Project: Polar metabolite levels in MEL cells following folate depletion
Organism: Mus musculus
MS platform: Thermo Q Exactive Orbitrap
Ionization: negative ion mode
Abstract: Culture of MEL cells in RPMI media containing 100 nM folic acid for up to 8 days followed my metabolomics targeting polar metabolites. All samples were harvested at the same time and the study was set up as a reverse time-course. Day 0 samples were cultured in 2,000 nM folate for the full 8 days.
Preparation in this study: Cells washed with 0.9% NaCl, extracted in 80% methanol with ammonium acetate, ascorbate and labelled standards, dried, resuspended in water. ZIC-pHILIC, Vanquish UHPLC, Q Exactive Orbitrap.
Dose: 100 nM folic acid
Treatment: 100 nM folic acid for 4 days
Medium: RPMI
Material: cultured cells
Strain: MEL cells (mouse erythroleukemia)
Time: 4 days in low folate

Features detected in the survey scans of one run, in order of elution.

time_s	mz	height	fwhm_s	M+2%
149	170.102	2.6e4	22	-
149	141.056	2.6e4	138	-
151	263.130	3.6e4	125	-
151	381.205	3.0e4	19	-
151	183.067	2.7e4	40	-
152	151.041	2.8e5	10	-
152	172.992	9.6e4	10	-
152	179.012	6.2e4	9	-
152	113.061	4.9e4	47	-
152	164.036	4.1e4	28	-
152	214.073	3.8e4	10	-
152	849.611	3.7e4	48	-
152	168.031	3.5e4	16	-
152	140.036	3.4e4	222	-
152	136.017	2.6e4	6	-
153	454.319	8.8e4	47	-
153	206.083	5.6e4	31	-
153	172.098	4.8e4	37	-
153	235.171	4.5e4	125	-
153	134.007	4.3e4	15	-
153	303.201	2.6e4	22	-
153	181.088	2.5e4	34	-
155	171.013	4.9e5	13	-
155	180.034	5.9e4	13	-
155	241.073	3.9e4	28	-
156	92.022	2.1e5	12	-
156	74.991	1.5e5	12	-
156	93.002	5.9e4	12	-
158	229.145	2.6e4	35	-
159	202.055	5.0e4	29	-
159	159.030	4.6e4	25	-
159	247.065	4.4e4	25	-
161	113.025	7.1e4	22	-
161	149.082	3.8e4	13	-
162	355.066	4.1e4	18	-
162	279.125	2.9e4	73	-
164	83.014	5.5e5	10	-
164	131.072	1.5e5	59	-
164	160.044	4.7e4	26	-
165	181.992	8.5e4	12	-
167	371.061	3.3e5	19	-
167	192.067	5.1e4	28	-
167	127.004	2.7e4	38	-
167	128.072	2.7e4	44	-
167	156.953	2.5e4	28	-
168	134.048	5.4e5	19	-
168	84.009	2.8e5	32	-
168	171.067	1.7e5	59	-
168	289.094	1.1e5	16	-
168	206.013	7.8e4	18	-
168	296.083	6.7e4	18	-
168	220.066	5.9e4	28	-
168	182.989	4.3e4	57	-
168	275.169	3.0e4	38	-
168	193.088	2.6e4	29	-
168	297.048	2.6e4	10	-
168	299.150	2.5e4	16	-
170	115.040	3.6e5	19	-
170	204.052	3.0e5	22	-
170	233.104	2.2e5	40	-
170	72.009	1.0e5	9	-
170	192.043	4.3e4	23	-
170	211.062	3.5e4	29	-
170	397.228	3.5e4	213	-
170	240.029	3.3e4	19	-
170	125.901	3.1e4	20	-
170	223.135	2.5e4	45	-
170	180.016	2.5e4	19	-
171	254.068	4.1e4	13	-
171	102.020	4.0e4	28	-
171	112.004	2.9e4	45	-
173	268.237	2.6e4	15	-
174	356.173	5.0e4	63	-
174	267.048	4.7e4	16	-
174	293.152	3.7e4	28	-
174	116.044	2.7e4	13	-
175	137.987	3.9e4	50	-
175	141.020	3.4e4	18	-
177	174.017	7.6e4	207	-
177	188.987	7.4e4	10	-
177	126.002	3.5e4	19	-
178	185.040	5.1e4	16	-
178	102.064	4.7e4	29	-
178	185.046	3.0e4	31	-
180	133.087	7.8e4	48	-
180	99.045	3.2e4	65	-
181	125.036	8.3e4	34	-
181	235.954	3.8e4	70	-
181	108.996	3.8e4	10	-
183	190.055	2.9e5	25	-
183	157.051	5.7e4	54	-
183	188.093	5.1e4	44	-
183	257.079	4.8e4	10	-
183	460.178	4.4e4	19	-
183	261.150	2.8e4	60	-
183	165.079	2.5e4	9	-
183	132.049	2.4e4	90	-
184	98.949	1.2e5	12	-
184	273.092	1.0e5	40	-
184	448.214	3.9e4	13	-
184	370.870	3.6e4	15	-
184	223.603	3.2e4	13	-
184	149.028	2.8e4	10	-
186	170.997	8.4e4	180	-
186	158.083	7.2e4	43	-
186	157.015	2.9e4	10	-
186	77.040	2.6e4	7	-
187	194.906	2.5e5	126	-
187	227.130	6.5e4	41	-
187	105.056	6.4e4	10	-
187	100.946	5.8e4	9	-
187	292.047	4.5e4	13	-
187	85.066	4.1e4	18	-
187	175.062	3.2e4	92	-
187	95.025	2.9e4	9	-
187	133.992	2.8e4	13	-
187	808.605	2.7e4	9	-
189	205.036	3.2e5	29	-
190	161.046	3.5e5	22	-
190	250.948	5.6e4	230	-
190	201.125	5.1e4	37	-
192	162.903	1.1e5	12	-
192	164.900	7.6e4	12	-
192	154.015	3.0e4	114	-
192	160.062	2.8e4	28	-
192	210.114	2.5e4	68	-
192	673.487	2.4e4	21	-
193	176.021	1.7e5	15	-
193	375.032	1.0e5	15	-
193	186.114	9.1e4	25	-
193	195.906	4.6e4	129	-
193	260.929	2.5e4	72	-
193	156.952	2.5e4	31	-
193	145.984	2.4e4	15	-
195	122.968	5.2e5	111	-
195	127.030	4.0e5	12	-
195	188.940	1.9e5	213	-
195	173.046	3.4e4	91	-
195	139.938	3.0e4	152	-
195	336.871	2.7e4	35	-
195	314.888	2.6e4	24	-
196	176.039	3.2e5	24	-
196	321.212	5.5e4	203	-
196	189.077	3.5e4	51	-
197	146.028	5.2e4	21	-
197	317.116	3.5e4	18	-
197	215.039	2.7e4	7	-
197	142.999	2.6e4	21	-
197	200.943	2.5e4	78	-
199	130.015	2.0e5	16	-
199	220.937	7.4e4	154	-
199	125.047	2.8e4	6	-
199	150.002	2.5e4	34	-
200	174.013	2.5e4	24	-
202	126.056	3.8e4	95	-
202	297.172	2.8e4	12	-
205	232.925	1.8e5	15	-
205	257.031	1.5e5	16	-
205	130.932	1.1e5	104	-
205	152.987	5.0e4	12	-
205	290.162	3.7e4	41	-
205	193.088	2.5e4	24	-
206	117.056	2.1e5	31	-
206	162.013	4.2e4	15	-
206	146.966	3.3e4	46	-
206	275.169	3.1e4	89	-
206	129.024	2.7e4	12	-
206	321.114	2.6e4	22	-
206	145.984	2.5e4	25	-
206	208.935	2.4e4	60	-
208	220.888	3.6e4	133	-
208	135.057	2.8e4	29	-
208	310.176	2.8e4	94	-
209	96.978	4.3e5	182	-
209	114.937	1.3e5	88	-
209	231.136	5.8e4	37	-
209	132.930	4.4e4	73	-
209	276.019	4.4e4	16	-
209	169.000	4.1e4	13	-
209	238.073	3.9e4	21	-
209	153.067	3.9e4	32	-
209	327.192	3.1e4	132	-
209	187.134	2.9e4	37	-
209	385.095	2.6e4	15	-
209	154.037	2.6e4	135	-
211	145.051	1.6e5	25	-
211	88.049	3.3e4	22	-
212	220.029	1.2e5	23	-
212	392.121	9.1e4	37	-
212	310.903	5.9e4	18	-
212	125.900	4.2e4	23	-
212	224.036	2.7e4	13	-
214	255.089	3.1e5	23	-
214	187.062	3.9e4	162	-
214	213.514	3.2e4	50	-
214	183.067	2.9e4	19	-
214	189.041	2.4e4	16	-
215	111.024	3.7e4	16	-
215	401.086	3.7e4	19	-
215	184.062	3.6e4	40	-
215	268.047	3.4e4	21	-
217	263.045	4.0e5	16	34
217	135.971	3.9e5	137	-
217	98.025	2.1e5	19	-
217	281.090	1.4e5	19	-
217	117.929	6.1e4	210	-
217	289.043	5.8e4	18	-
217	553.259	3.7e4	12	-
218	122.968	5.1e5	18	-
218	249.050	2.8e5	15	-
218	113.036	6.7e4	26	-
218	265.024	5.8e4	13	-
218	381.375	4.1e4	173	-
218	204.034	3.6e4	23	-
218	539.245	3.6e4	10	-
218	455.143	3.5e4	9	-
218	201.029	3.4e4	15	-
218	409.020	3.0e4	12	-
218	241.073	2.9e4	28	-
218	100.012	2.9e4	47	-
218	427.082	2.6e4	10	-
219	311.051	1.2e5	16	-
219	213.012	1.1e5	29	-
219	227.141	5.8e4	47	-
219	112.017	5.1e4	15	-
219	169.018	3.9e4	18	-
219	293.040	3.6e4	13	-
219	244.048	3.3e4	13	-
219	203.020	3.0e4	29	-
219	102.020	2.8e4	10	-
219	212.021	2.7e4	113	-
219	174.078	2.5e4	26	-
219	153.093	2.5e4	21	-
219	170.102	2.4e4	44	-
221	85.030	4.7e5	38	-
221	137.036	1.8e5	25	-
221	150.056	1.2e5	15	-
221	143.035	4.5e4	95	-
221	129.024	3.5e4	26	-
221	227.166	3.0e4	15	-
221	212.166	2.9e4	68	-
221	190.049	2.9e4	12	-
221	342.169	2.7e4	43	-
221	220.084	2.4e4	19	-
222	147.067	9.9e4	44	-
222	138.056	5.8e4	34	-
222	128.045	3.0e4	19	-
222	223.135	2.8e4	132	-
222	277.120	2.7e4	23	-
222	189.077	2.7e4	6	-
224	96.978	4.2e5	21	-
224	159.067	1.6e5	16	-
224	191.083	1.6e5	25	-
224	349.243	3.7e4	184	-
224	280.237	2.6e4	41	-
225	166.052	1.8e5	18	-
225	297.918	3.3e4	43	-
225	360.890	3.0e4	88	-
225	194.046	2.5e4	13	-
227	239.079	1.6e5	16	-
227	138.988	5.2e4	175	-
227	125.047	2.9e4	13	-
227	252.074	2.9e4	51	-
230	177.023	1.1e5	25	-
230	241.182	2.4e4	57	-
231	162.078	1.9e5	15	-
231	133.992	1.0e5	16	-
231	122.025	5.7e4	167	-
231	309.281	2.6e4	87	-
233	303.201	3.2e4	107	-
234	206.950	4.4e4	88	-
234	111.938	2.4e4	34	-
236	192.034	1.6e5	38	-
236	185.010	1.3e5	19	-
236	129.024	4.0e4	32	-
236	172.098	2.5e4	22	-
237	341.197	3.1e4	117	-
237	95.011	2.9e4	37	-
237	267.146	2.8e4	29	-
237	156.953	2.7e4	22	-
237	251.104	2.6e4	19	-
239	116.929	4.2e5	18	-
239	298.915	8.4e4	165	-
239	272.126	5.4e4	43	-
239	123.057	4.7e4	105	-
240	462.193	7.1e4	51	-
240	252.088	6.3e4	31	-
240	174.955	5.4e4	32	-
240	355.200	2.7e4	18	-
241	116.960	5.3e5	72	-
241	122.968	4.9e5	19	-
241	232.925	3.6e5	13	-
241	310.903	1.1e5	16	-
241	204.067	1.1e5	24	-
241	370.870	7.7e4	12	-
241	292.892	6.6e4	7	-
241	320.897	6.5e4	88	-
241	233.925	5.0e4	10	-
241	254.907	4.2e4	23	-
241	162.961	4.0e4	159	-
241	144.067	3.4e4	165	-
241	165.093	2.8e4	51	-
241	193.087	2.5e4	64	-
243	272.884	4.1e4	53	-
243	268.237	2.9e4	76	-
243	116.044	2.6e4	19	-
243	150.002	2.5e4	31	-
244	245.031	1.0e5	22	-
244	234.922	3.4e4	10	-
244	293.140	2.5e4	16	-
246	96.978	4.4e5	25	-
246	155.072	9.7e4	19	-
246	244.906	5.9e4	110	-
246	132.868	4.0e4	95	-
246	336.871	2.6e4	35	-
246	310.177	2.5e4	25	-
247	118.958	5.0e4	259	-
247	162.024	4.6e4	29	-
247	179.035	3.4e4	25	-
247	235.135	2.7e4	50	-
247	261.056	2.5e4	25	-
249	115.040	3.5e5	34	-
249	249.064	7.5e4	21	-
249	323.151	2.8e4	88	-
249	263.166	2.5e4	35	-
250	257.968	1.3e5	175	-
250	212.003	5.4e4	15	-
250	279.125	2.8e4	28	-
250	302.137	2.5e4	25	-
250	238.010	2.5e4	43	-
252	103.040	1.3e5	31	-
252	258.922	1.3e5	132	-
252	256.094	8.2e4	16	-
252	228.932	7.7e4	117	-
252	220.029	5.6e4	37	-
252	202.092	3.5e4	42	-
252	310.879	2.4e4	47	-
253	187.109	8.1e4	77	-
253	150.043	5.4e4	15	-
253	105.936	5.4e4	134	-
253	159.030	2.5e4	18	-
255	128.036	4.9e5	19	-
255	116.929	4.3e5	70	-
255	114.937	1.2e5	48	-
255	217.120	7.9e4	45	-
255	262.130	5.3e4	40	-
255	125.900	4.9e4	22	-
255	276.932	4.8e4	188	-
255	196.011	4.2e4	192	-
255	258.146	4.1e4	29	-
255	460.332	3.7e4	76	-
255	178.043	3.7e4	19	-
255	146.966	3.6e4	48	-
255	107.934	3.0e4	69	-
255	235.954	2.8e4	29	-
255	352.069	2.5e4	7	-
256	134.974	4.7e4	199	-
256	265.036	4.7e4	16	-
258	201.089	3.1e5	38	-
258	314.137	4.3e4	57	-
258	160.970	2.9e4	155	-
258	220.084	2.5e4	35	-
259	125.901	4.4e4	10	-
259	225.089	4.2e4	44	-
259	153.067	2.8e4	22	-
259	175.062	2.5e4	9	-
261	153.020	5.0e4	18	-
261	94.950	2.9e4	115	-
262	134.062	1.7e5	29	-
262	141.067	2.5e4	25	-
263	103.004	5.4e5	23	-
263	155.047	9.3e4	36	-
263	322.078	6.8e4	44	-
263	200.003	6.1e4	18	-
263	200.174	2.8e4	107	-
263	259.921	2.8e4	35	-
265	135.971	4.6e5	151	-
265	189.034	4.0e5	34	-
265	136.020	2.6e5	29	-
265	218.093	5.8e4	33	-
265	134.009	5.6e4	28	-
265	129.015	4.0e4	64	-
265	176.039	3.1e4	19	-
265	281.177	2.7e4	16	-
265	76.012	2.6e4	13	-
265	295.997	2.4e4	25	-
266	92.975	6.4e4	20	-
266	262.068	5.4e4	19	-
266	224.057	2.9e4	29	-
268	240.086	2.2e5	42	-
268	177.041	7.6e4	48	-
268	256.060	4.0e4	39	-
268	306.030	3.8e4	31	-
268	191.029	3.6e4	51	-
268	254.081	3.0e4	18	-
268	185.112	2.8e4	207	-
268	239.093	2.8e4	10	-
268	180.056	2.6e4	25	-
269	160.062	2.8e5	35	-
269	296.101	2.0e5	20	-
